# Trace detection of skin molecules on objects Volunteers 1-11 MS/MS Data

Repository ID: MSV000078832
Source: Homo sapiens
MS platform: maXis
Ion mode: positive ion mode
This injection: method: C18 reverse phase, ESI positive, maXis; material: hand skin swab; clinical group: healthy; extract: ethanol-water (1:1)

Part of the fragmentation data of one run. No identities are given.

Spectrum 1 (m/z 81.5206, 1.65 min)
79.017 1.00
79.091 0.15
79.116 0.07
79.196 0.11
79.518 0.21

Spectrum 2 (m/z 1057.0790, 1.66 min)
132.116 0.23
135.056 0.18
136.071 0.20
268.964 0.15
632.776 0.16
675.768 0.08
678.666 0.13
720.167 0.17
739.807 0.11
783.088 0.16
789.982 0.11
861.624 0.11
900.622 0.13
943.700 0.16
943.986 1.00
944.992 0.32
945.215 0.23
950.579 0.08

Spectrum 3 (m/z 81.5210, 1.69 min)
79.019 1.00

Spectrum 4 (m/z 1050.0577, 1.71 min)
114.099 0.34
129.054 1.00
130.051 0.49
133.119 0.17
136.078 0.32
281.298 0.05
563.047 0.35
569.844 0.28
598.769 0.05
843.581 0.26
844.291 0.10
910.185 0.24
938.568 0.21
943.937 0.21
943.986 0.30
1005.943 0.40

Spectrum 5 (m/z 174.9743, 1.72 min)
87.878 0.22
110.007 0.37
125.849 0.22
133.970 0.35
135.059 0.11
138.953 0.29
152.952 0.26
156.966 0.58
157.962 0.29
157.999 0.33
158.094 0.14
158.868 0.09
162.108 0.37
174.973 1.00

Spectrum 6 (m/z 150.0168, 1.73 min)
99.005 0.22
110.019 0.21
118.009 0.24
122.021 0.19
127.012 0.22
128.024 0.17
128.042 0.23
132.004 0.20
132.927 0.18
137.977 0.22
141.050 0.25
150.013 1.00

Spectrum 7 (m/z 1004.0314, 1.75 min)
82.944 0.33
230.909 0.42
385.905 0.05
485.861 0.32
679.433 0.38
685.444 0.29
781.202 0.11
784.301 0.10
784.446 0.20
825.329 0.28
847.543 0.32
855.360 0.07
877.318 0.40
891.584 0.15
902.001 0.18
943.996 1.00
945.006 0.46
1001.974 0.22

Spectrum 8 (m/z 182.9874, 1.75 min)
97.967 0.40
101.945 0.43
115.977 0.27
133.979 0.49
140.965 0.53
141.956 1.00
142.979 0.43
144.001 0.59
146.969 0.47
149.984 0.31
159.969 0.50
160.963 0.42
161.999 0.31
172.968 0.38
177.976 0.42

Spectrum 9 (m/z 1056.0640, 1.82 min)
114.102 0.32
132.119 0.28
132.144 0.22
134.966 0.20
135.052 0.24
566.943 0.15
687.513 0.18
706.420 0.21
811.083 0.21
816.081 0.19
816.621 0.15
840.678 0.14
843.847 0.18
844.731 0.25
943.986 1.00
944.980 0.55
945.081 0.17
975.321 0.17

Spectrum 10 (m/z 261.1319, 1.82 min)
171.030 0.03
180.898 0.19
181.954 0.22
197.112 0.15
216.946 0.22
221.013 0.21
236.962 0.31
237.069 0.08
238.938 0.19
244.936 0.18
261.129 1.00

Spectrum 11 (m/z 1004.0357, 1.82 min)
84.910 0.19
86.092 0.26
431.772 0.17
476.208 0.41
511.679 0.21
527.898 0.25
536.012 0.22
615.835 0.19
625.831 0.22
703.030 0.17
784.078 0.18
820.342 0.26
845.870 0.22
922.050 0.26
922.092 0.24
943.991 1.00
944.997 0.41
945.056 0.24

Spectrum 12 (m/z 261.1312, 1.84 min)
113.059 0.36
128.029 0.37
164.921 0.33
206.768 0.28
219.063 0.37
221.031 0.31
230.111 0.50
230.954 0.33
247.160 0.38
261.130 1.00

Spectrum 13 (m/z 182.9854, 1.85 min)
95.083 0.38
97.968 0.39
97.994 0.43
113.966 0.53
115.999 0.29
116.927 0.36
124.976 0.54
125.056 0.37
125.993 0.37
141.959 0.43
148.965 0.06
152.948 0.40
158.963 0.51
159.971 1.00
160.976 0.52
166.942 0.31
173.098 0.54

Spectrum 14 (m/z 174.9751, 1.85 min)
97.988 0.76
106.991 1.00
116.979 0.86
125.067 0.50
133.000 0.47
146.056 0.47
147.010 1.00

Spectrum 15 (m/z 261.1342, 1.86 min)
170.986 0.20
175.061 0.23
189.056 0.19
219.105 0.09
221.046 0.22
233.774 0.09
233.974 0.23
261.131 1.00

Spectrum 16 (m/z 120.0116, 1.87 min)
97.009 0.29
102.969 0.28
112.033 0.04
120.010 1.00

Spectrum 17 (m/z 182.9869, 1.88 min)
79.989 0.23
88.929 0.32
97.968 0.70
98.975 0.42
99.943 0.35
101.948 0.31
125.020 0.42
133.981 0.54
141.952 0.75
142.989 0.57
143.975 0.43
143.994 0.39
152.086 0.39
156.155 0.50
159.968 1.00
161.969 0.35
171.962 0.40
172.973 0.46

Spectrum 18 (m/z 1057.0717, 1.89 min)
114.110 0.33
135.059 0.30
135.987 0.26
136.075 0.24
137.103 0.22
419.382 0.16
582.726 0.14
647.651 0.18
789.977 0.27
872.036 0.21
928.300 0.16
935.002 0.17
943.998 1.00
944.972 0.20
945.999 0.15
946.072 0.17
979.326 0.26
1025.314 0.14

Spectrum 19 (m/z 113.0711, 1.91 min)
86.059 1.00
113.073 0.65

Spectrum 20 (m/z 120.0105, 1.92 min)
82.103 0.42
106.033 0.49
120.010 1.00

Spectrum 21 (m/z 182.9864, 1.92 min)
88.939 0.49
97.965 0.31
97.994 0.60
101.951 0.80
113.019 0.31
113.966 0.44
114.021 0.42
116.975 0.42
125.020 0.49
130.962 0.30
139.996 0.47
141.960 1.00
142.974 0.42
144.001 0.38
159.066 0.48
159.967 0.68
160.986 0.34
167.014 0.54

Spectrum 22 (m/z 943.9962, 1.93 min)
203.158 0.09
445.845 0.06
451.959 0.07
678.982 0.15
692.664 0.06
737.785 0.03
742.986 0.07
791.055 0.11
810.432 0.08
863.856 0.05
882.350 0.08
942.472 0.09
943.993 1.00

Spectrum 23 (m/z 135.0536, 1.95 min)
115.966 0.14
119.862 0.15
135.051 1.00

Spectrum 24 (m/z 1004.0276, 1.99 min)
314.924 0.24
428.381 0.29
697.184 0.27
710.459 0.30
762.460 0.22
793.563 0.35
829.109 0.20
861.665 0.18
870.356 0.22
879.628 0.18
904.637 0.18
944.002 1.00
944.879 0.27
944.961 0.22
945.178 0.22
945.973 0.17
946.015 0.27
948.667 0.17

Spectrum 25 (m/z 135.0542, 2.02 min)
95.015 0.17
97.991 0.19
102.126 0.14
116.930 0.11
135.051 1.00

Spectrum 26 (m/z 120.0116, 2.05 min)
78.987 0.34
88.024 0.29
97.014 0.29
97.994 0.19
101.949 0.26
102.018 0.22
104.030 0.27
120.011 1.00

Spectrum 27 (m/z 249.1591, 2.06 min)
117.834 0.06
176.189 0.27
207.003 0.19
236.769 0.26
249.156 1.00

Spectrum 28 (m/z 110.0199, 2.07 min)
79.021 1.00
88.024 0.92
95.030 0.93
96.014 0.66
97.008 0.77
97.029 0.72
98.018 0.80
98.995 0.59
99.016 0.93
99.031 0.59
103.990 0.98

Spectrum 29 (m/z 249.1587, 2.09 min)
135.049 0.42
136.033 0.31
149.064 0.19
209.264 0.27
214.842 0.33
226.954 0.34
231.156 0.27
232.013 0.24
232.935 0.20
249.161 1.00

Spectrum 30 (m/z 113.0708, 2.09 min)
86.059 1.00
89.017 0.45
92.007 0.50
98.004 0.51
113.069 0.80

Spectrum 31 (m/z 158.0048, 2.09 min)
97.971 0.52
106.993 0.72
115.008 0.69
116.977 0.74
125.004 0.53
128.953 0.78
129.983 0.78
133.983 0.84
136.036 0.76
144.030 0.60
154.989 1.00
158.006 0.83

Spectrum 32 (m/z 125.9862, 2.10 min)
83.012 1.00
84.915 0.08
84.963 0.70
97.986 0.66
98.987 0.53
106.020 0.73
113.046 0.64
115.032 0.64
116.000 0.73
116.094 0.15
117.024 0.72
118.020 0.73
124.043 0.80

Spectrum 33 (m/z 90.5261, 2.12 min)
78.991 0.28
79.019 1.00
88.022 0.99
88.145 0.24
88.188 0.35
88.526 0.41

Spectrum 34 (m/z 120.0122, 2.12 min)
96.999 0.36
97.028 0.29
101.947 0.28
106.036 0.39
110.038 0.27
120.011 1.00

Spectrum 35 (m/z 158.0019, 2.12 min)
106.991 1.00
117.930 0.28
118.940 0.37
124.996 0.17
133.983 0.49
135.047 0.38
135.945 0.46
138.024 0.46
141.956 0.26
142.980 0.37
145.984 0.24
149.062 0.39
153.958 0.24

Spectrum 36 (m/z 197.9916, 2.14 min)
97.022 0.42
117.934 0.45
117.960 0.37
119.962 0.57
141.088 0.40
146.969 0.52
155.006 0.46
156.965 0.42
157.063 0.65
158.005 0.58
158.961 0.42
174.979 1.00
175.802 0.24
176.036 0.48
176.971 0.38
187.057 0.45
192.981 0.32
193.986 0.39

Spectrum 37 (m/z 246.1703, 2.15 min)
131.103 0.41
132.100 0.42
132.989 0.34
135.055 1.00
136.073 0.24
154.084 0.35
169.087 0.32
187.098 0.71
194.110 0.46
195.843 0.18
204.971 0.35
210.151 0.52
211.992 0.31
213.148 0.43
224.999 0.30
237.287 0.38
243.069 0.49
246.173 0.98

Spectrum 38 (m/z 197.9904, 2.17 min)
124.112 0.36
140.960 0.28
146.959 0.46
156.964 0.61
156.983 0.36
158.008 0.39
158.966 0.36
170.131 0.34
174.974 1.00
175.986 0.38
176.013 0.33
176.974 0.48
179.068 0.31
179.985 0.46
180.955 0.47
192.976 0.33
193.977 0.42

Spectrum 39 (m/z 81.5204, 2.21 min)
79.017 1.00
79.044 0.13
79.100 0.08
79.517 0.73

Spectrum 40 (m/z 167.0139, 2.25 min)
84.961 0.54
105.960 0.07
121.038 0.36
125.985 1.00
144.000 0.34
156.000 0.12
162.009 0.37

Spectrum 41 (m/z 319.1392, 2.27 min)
123.113 0.09
124.117 0.16
159.116 0.20
195.089 0.09
215.011 0.15
219.962 0.14
260.268 0.18
261.019 0.15
261.135 0.17
263.112 0.12
267.020 0.14
295.951 0.20
316.903 0.10
317.208 0.14
317.236 0.19
319.143 1.00

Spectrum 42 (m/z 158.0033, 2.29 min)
81.067 0.36
106.990 1.00
107.951 0.26
113.959 0.40
115.972 0.60
116.000 0.12
116.975 0.69
123.950 0.39
125.001 0.42
129.951 0.35
135.971 0.36
142.084 0.29
145.020 0.27
158.001 0.59

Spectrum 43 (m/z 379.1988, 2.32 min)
170.056 0.21
237.121 0.27
250.870 0.07
273.146 0.28
286.944 0.22
318.231 0.47
320.978 0.27
335.108 0.16
336.877 0.18
356.100 0.09
369.877 0.24
377.168 0.22
377.308 0.09
379.193 1.00

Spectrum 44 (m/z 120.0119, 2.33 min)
79.984 0.50
95.011 0.05
96.989 0.62
97.026 0.47
109.033 0.38
120.012 1.00

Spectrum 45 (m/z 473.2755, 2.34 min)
132.073 0.49
184.069 0.60
226.086 0.24
228.158 0.30
243.111 0.24
257.156 0.27
341.216 0.24
358.849 0.33
378.042 0.45
388.422 0.34
413.253 0.28
414.962 0.31
455.145 0.32
456.249 0.30
457.188 0.30
471.174 0.25
471.420 0.32
473.272 1.00

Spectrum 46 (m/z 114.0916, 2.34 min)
74.919 0.34
86.058 0.42
88.065 0.40
91.058 0.29
96.090 0.37
114.093 1.00

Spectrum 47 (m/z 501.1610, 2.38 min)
216.103 0.19
241.002 0.11
307.081 0.12
317.881 0.17
322.826 0.14
327.218 0.19
338.111 0.13
340.944 0.16
370.860 0.17
405.903 0.20
411.137 0.15
423.668 0.16
445.181 0.26
446.861 0.18
453.817 0.11
457.157 0.16
498.506 0.14
501.161 1.00

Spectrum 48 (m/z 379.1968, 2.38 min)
183.087 0.08
203.078 0.31
249.110 0.37
271.095 0.39
278.908 0.27
292.145 0.22
313.211 0.39
324.988 0.32
330.934 0.15
331.879 0.31
334.151 0.37
345.365 0.41
355.893 0.25
356.910 0.28
372.202 0.40
373.035 0.32
377.149 0.32
379.195 1.00

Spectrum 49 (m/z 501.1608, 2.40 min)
123.042 0.08
261.881 0.13
294.898 0.11
317.078 0.11
330.869 0.08
359.240 0.11
369.945 0.11
402.453 0.10
413.322 0.09
422.928 0.13
438.434 0.12
459.819 0.11
462.848 0.12
464.900 0.10
484.809 0.08
485.891 0.09
493.501 0.12
501.158 1.00

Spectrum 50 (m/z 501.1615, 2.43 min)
184.906 0.18
232.031 0.29
269.790 0.18
349.123 0.24
351.890 0.28
354.124 0.26
360.066 0.29
367.906 0.23
376.454 0.21
377.114 0.25
389.072 0.34
396.772 0.18
414.755 0.28
432.884 0.21
478.115 0.26
486.146 0.18
498.671 0.26
501.158 1.00

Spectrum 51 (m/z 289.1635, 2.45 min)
81.072 0.20
127.142 0.16
143.113 0.13
228.945 0.18
249.191 0.11
250.946 0.13
264.945 0.14
266.920 0.09
289.163 1.00

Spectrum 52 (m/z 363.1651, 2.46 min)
108.057 0.17
130.049 0.21
152.103 0.18
165.125 0.19
183.026 0.19
186.149 0.22
193.136 0.13
213.192 0.23
224.966 0.12
249.056 0.14
250.085 0.16
257.912 0.16
260.891 0.17
300.851 0.20
300.926 0.18
306.047 0.18
361.139 0.21
363.162 1.00

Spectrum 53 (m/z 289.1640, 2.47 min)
228.130 0.08
249.071 0.07
287.092 0.05
289.163 1.00

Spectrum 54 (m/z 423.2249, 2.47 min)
101.058 0.13
155.115 0.15
173.124 0.14
202.122 0.13
210.131 0.13
280.895 0.15
305.119 0.15
313.198 0.17
326.208 0.15
336.172 0.14
337.099 0.16
353.238 0.21
357.821 0.17
382.257 0.13
383.191 0.12
421.106 0.15
421.220 0.13
423.219 1.00

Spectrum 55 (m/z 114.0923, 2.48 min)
85.530 0.11
102.508 0.46
114.089 1.00

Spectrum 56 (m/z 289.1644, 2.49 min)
140.960 0.06
161.062 0.07
179.063 0.02
179.081 0.05
193.914 0.05
217.790 0.03
221.931 0.07
228.160 0.08
229.123 0.07
239.082 0.06
239.165 0.06
250.927 0.06
258.100 0.08
266.923 0.05
271.089 0.04
280.315 0.09
286.981 0.08
289.161 1.00

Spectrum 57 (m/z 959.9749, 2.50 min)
397.073 0.53
407.705 1.00
435.383 0.70
456.758 0.67
469.815 0.58
489.801 0.61
505.252 0.74
576.640 0.54
585.215 0.63
612.105 0.60
616.255 0.84
634.698 0.53
648.750 0.63
662.177 0.72
717.735 0.46
767.130 0.67
831.901 0.58
957.949 0.79

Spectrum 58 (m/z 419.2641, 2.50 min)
133.016 0.09
164.094 0.17
165.097 0.08
193.132 0.33
193.150 0.09
194.135 0.09
210.136 1.00
211.140 0.08
212.006 0.08
232.868 0.07
242.150 0.10
265.107 0.09
298.046 0.08
307.162 0.08
322.869 0.08
328.118 0.10
368.001 0.16
417.250 0.08

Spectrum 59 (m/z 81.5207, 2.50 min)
79.018 1.00

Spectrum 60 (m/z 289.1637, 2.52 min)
141.982 0.14
171.100 0.12
177.952 0.14
227.866 0.14
228.034 0.15
244.146 0.13
286.092 0.09
286.910 0.07
287.122 0.23
287.160 0.10
289.161 1.00

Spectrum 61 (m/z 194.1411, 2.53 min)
98.115 0.20
117.084 0.19
125.980 0.24
133.972 0.28
135.054 0.57
136.080 0.34
142.977 0.24
150.913 0.24
156.078 0.09
164.094 0.26
169.969 0.26
170.045 0.36
171.959 0.30
192.120 0.24
194.141 1.00

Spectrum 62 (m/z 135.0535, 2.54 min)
124.969 0.04
132.002 0.16
135.053 1.00

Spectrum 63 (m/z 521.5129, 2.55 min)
242.149 0.31
318.953 0.51
328.958 0.37
329.178 0.51
349.175 0.37
354.873 0.41
392.036 0.47
395.485 0.54
415.160 0.34
422.155 0.36
423.042 0.37
438.930 0.36
451.972 0.36
460.749 0.40
485.545 0.55
498.494 1.00
504.269 0.34
507.493 0.76

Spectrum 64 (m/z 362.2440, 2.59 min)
107.972 0.20
204.077 0.13
218.895 0.15
277.853 0.22
292.013 0.10
294.055 0.12
299.909 0.23
321.202 0.16
342.901 0.09
343.078 0.13
353.683 0.05
359.923 0.10
360.233 0.30
362.243 1.00

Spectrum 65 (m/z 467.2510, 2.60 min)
144.066 0.07
278.842 0.10
283.099 0.07
297.136 0.11
311.261 0.09
338.276 0.08
339.865 0.07
359.222 0.05
375.209 0.06
389.143 0.08
390.899 0.12
430.203 0.05
443.237 0.07
447.266 0.08
451.684 0.07
464.249 0.06
465.209 0.09
467.248 1.00

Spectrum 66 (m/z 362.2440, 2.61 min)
108.933 0.11
209.042 0.70
214.108 0.62
233.087 0.98
239.916 0.45
244.746 0.98
250.099 0.53
274.228 1.00
275.891 0.68
284.889 0.62
297.208 0.25
302.038 0.79
305.887 0.89
306.862 0.94
341.889 0.81
342.131 0.30
347.995 0.23

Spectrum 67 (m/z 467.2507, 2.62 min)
123.038 0.24
243.168 1.00
287.092 0.83
312.075 0.71
313.031 1.00
324.218 0.76
337.892 0.93
341.242 0.76
357.226 0.73
376.933 0.98
407.300 1.00
415.809 0.85
425.242 0.90
430.851 0.61
439.322 0.95
452.107 0.73
465.320 0.88

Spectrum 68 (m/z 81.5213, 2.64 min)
79.021 1.00
79.518 0.30

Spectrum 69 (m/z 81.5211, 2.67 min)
76.513 0.41
79.021 1.00
79.513 0.43

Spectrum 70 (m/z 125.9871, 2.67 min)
84.959 1.00
92.125 0.43
97.969 0.46
97.993 0.32
99.001 0.23
106.032 0.37
115.038 0.96

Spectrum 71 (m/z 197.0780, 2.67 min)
90.976 0.14
111.094 0.08
156.966 0.16
158.001 0.16
167.045 0.20
170.206 0.19
174.969 0.26
175.227 0.06
176.015 0.06
177.003 0.06
179.073 0.16
188.122 0.21
192.982 0.19
197.080 1.00

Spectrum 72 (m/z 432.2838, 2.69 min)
133.078 0.27
134.086 0.24
154.091 0.24
157.994 0.19
193.089 0.21
215.066 0.26
245.185 0.20
309.221 0.27
329.954 0.32
333.849 0.26
349.978 0.18
388.884 0.27
410.077 0.19
415.250 1.00
416.272 0.32
425.332 0.19
430.161 0.20
432.281 0.35

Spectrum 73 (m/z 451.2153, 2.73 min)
161.069 0.24
215.055 0.32
289.064 0.08
313.004 0.23
319.135 0.07
325.860 0.25
374.801 0.19
378.913 0.27
389.108 0.17
393.207 0.28
394.205 0.23
394.924 0.21
410.223 0.21
413.262 0.25
449.144 0.17
451.211 1.00

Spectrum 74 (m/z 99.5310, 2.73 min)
82.015 0.49
88.005 0.69
88.020 1.00
